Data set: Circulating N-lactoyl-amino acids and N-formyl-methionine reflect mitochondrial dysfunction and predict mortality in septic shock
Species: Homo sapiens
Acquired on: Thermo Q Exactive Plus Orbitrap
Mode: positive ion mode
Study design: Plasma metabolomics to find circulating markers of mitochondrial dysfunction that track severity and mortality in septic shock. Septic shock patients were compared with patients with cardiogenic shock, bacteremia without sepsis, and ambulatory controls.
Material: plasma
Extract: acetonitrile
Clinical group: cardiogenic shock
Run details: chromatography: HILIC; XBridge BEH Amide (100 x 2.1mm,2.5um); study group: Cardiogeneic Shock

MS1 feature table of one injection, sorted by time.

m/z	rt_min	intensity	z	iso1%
375.018	7.02	6.2e4	-	-
281.048	7.02	6.1e4	-	-
501.198	7.02	4.3e4	-	-
194.102	7.02	4.2e4	-	-
155.043	7.02	4.1e4	-	-
289.071	7.02	4.0e4	-	-
239.139	7.02	3.8e4	-	-
151.048	7.02	3.7e4	-	-
203.053	7.02	3.3e4	-	-
330.097	7.02	3.0e4	-	-
418.981	7.02	3.0e4	-	-
324.148	7.02	2.9e4	-	-
315.185	7.04	6.2e5	1	7
291.155	7.04	2.0e5	1	14
297.175	7.04	9.5e4	-	-
84.081	7.04	5.4e4	-	-
446.135	7.04	5.0e4	-	-
314.182	7.04	4.7e4	-	-
199.069	7.04	4.4e4	-	-
156.070	7.04	3.9e4	-	-
108.056	7.08	3.4e4	-	-
278.987	7.10	9.8e4	-	-
139.050	7.10	3.6e4	-	-
214.059	7.10	3.6e4	-	-
402.098	7.10	3.0e4	-	-
254.975	7.10	3.0e4	-	-
241.031	7.12	5.3e5	1	6
104.992	7.12	2.4e5	-	-
178.059	7.12	2.4e5	1	6
263.013	7.12	1.7e5	-	-
375.098	7.12	8.0e4	-	-
194.033	7.12	7.8e4	-	-
284.995	7.12	7.2e4	-	-
142.939	7.12	7.2e4	-	-
392.981	7.12	4.5e4	-	-
297.022	7.12	3.9e4	-	-
146.092	7.12	2.8e4	-	-
397.000	7.12	2.7e4	-	-
233.149	7.17	1.5e5	-	-
144.927	7.19	6.3e5	-	-
226.116	7.19	1.5e5	-	-
164.920	7.19	1.2e5	-	-
242.090	7.19	8.5e4	-	-
204.134	7.19	6.0e4	-	-
225.123	7.19	4.1e4	-	-
302.135	7.25	3.6e4	-	-
251.160	7.25	2.7e4	-	-
160.901	7.28	9.8e4	-	-
180.894	7.28	3.8e4	-	-
279.056	7.28	3.6e4	-	-
306.977	7.32	3.8e4	-	-
274.910	7.34	6.6e4	-	-
232.140	7.34	3.4e4	-	-
250.892	7.36	9.5e4	-	-
318.900	7.36	2.7e4	-	-
184.073	7.39	3.3e5	1	6
168.946	7.39	1.9e5	-	-
304.161	7.39	1.1e5	1	11
144.927	7.41	7.3e5	-	-
234.918	7.41	1.8e5	-	-
206.055	7.41	4.4e4	-	-
178.009	7.41	3.0e4	-	-
146.926	7.43	5.5e4	-	-
129.957	7.43	2.7e4	-	-
184.920	7.47	8.6e4	-	-
276.155	7.47	4.3e4	-	-
186.995	7.50	4.5e4	-	-
139.050	7.50	3.4e4	-	-
203.139	7.52	3.5e4	-	-
266.923	7.54	3.9e4	-	-
172.108	7.56	4.0e4	-	-
188.115	7.56	2.9e4	-	-
184.108	7.56	2.7e4	-	-
204.148	7.58	1.2e5	-	-
158.129	7.58	7.4e4	-	-
164.074	7.58	4.5e4	-	-
316.921	7.58	3.4e4	-	-
226.988	7.61	8.4e4	-	-
210.957	7.61	3.0e4	-	-
154.061	7.63	2.7e4	-	-
78.956	7.65	8.0e4	-	-
139.050	7.65	2.9e4	-	-
242.962	7.65	2.7e4	-	-
399.144	7.67	5.7e4	-	-
242.642	7.67	3.5e4	-	-
186.912	7.69	8.2e4	-	-
180.904	7.69	8.1e4	-	-
250.949	7.69	7.1e4	-	-
318.059	7.69	3.4e4	-	-
361.019	7.72	8.0e4	-	-
226.904	7.72	4.1e4	-	-
290.884	7.72	3.4e4	-	-
258.980	7.72	3.3e4	-	-
107.967	7.74	4.0e4	-	-
202.886	7.76	2.9e4	-	-
80.948	7.80	3.4e4	-	-
188.139	7.83	5.2e5	1	7
339.038	7.85	1.3e5	-	-
174.124	7.87	1.4e5	-	-
317.056	7.89	2.9e5	-	-
